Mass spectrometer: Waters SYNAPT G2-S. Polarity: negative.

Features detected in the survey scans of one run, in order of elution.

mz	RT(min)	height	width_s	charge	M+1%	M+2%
529.140	13.27	3.0e2	36	-	-	-
246.038	13.27	2.6e2	93	-	-	-
740.835	13.35	3.6e3	12	-	-	-
588.890	13.35	3.4e3	12	-	-	-
808.821	13.35	2.4e3	12	-	-	-
656.876	13.35	2.2e3	12	-	-	-
774.781	13.35	1.8e3	12	-	-	-
622.836	13.35	1.7e3	17	-	-	-
678.796	13.35	1.5e3	20	-	-	-
814.769	13.35	1.5e3	24	-	-	-
830.738	13.35	1.4e3	17	-	-	-
746.779	13.35	1.3e3	12	-	-	-
690.819	13.35	1.2e3	17	-	-	-
724.861	13.35	1.2e3	17	-	-	-
758.810	13.35	1.2e3	12	-	-	-
526.849	13.35	1.1e3	17	-	-	-
594.836	13.35	1.1e3	12	-	-	-
102.957	13.35	1.1e3	101	-	-	-
538.875	13.35	1.1e3	17	-	-	-
826.796	13.35	1.0e3	12	-	-	-
458.863	13.35	9.8e2	64	-	-	-
334.918	13.35	9.3e2	20	-	-	-
402.905	13.35	9.1e2	17	-	-	-
816.810	13.35	6.9e2	17	-	-	-
510.876	13.35	6.6e2	17	-	-	-
545.308	13.35	6.2e2	20	-	-	-
128.960	13.35	5.5e2	60	-	-	-
240.928	13.35	4.6e2	93	-	-	-
674.850	13.35	3.8e2	24	-	-	-
673.312	13.41	3.2e3	17	1	48	-
776.545	13.41	2.9e3	25	-	-	-
124.008	13.41	2.0e3	17	-	-	-
555.276	13.41	1.6e3	13	-	-	-
415.221	13.41	7.6e2	25	-	-	-
179.055	13.41	5.0e2	29	-	-	-
280.987	13.41	4.0e2	44	-	-	-
114.990	13.41	3.3e2	105	-	-	-
437.216	13.49	1.9e3	20	-	-	-
435.201	13.49	1.6e3	40	-	-	-
571.282	13.49	1.6e3	12	-	-	-
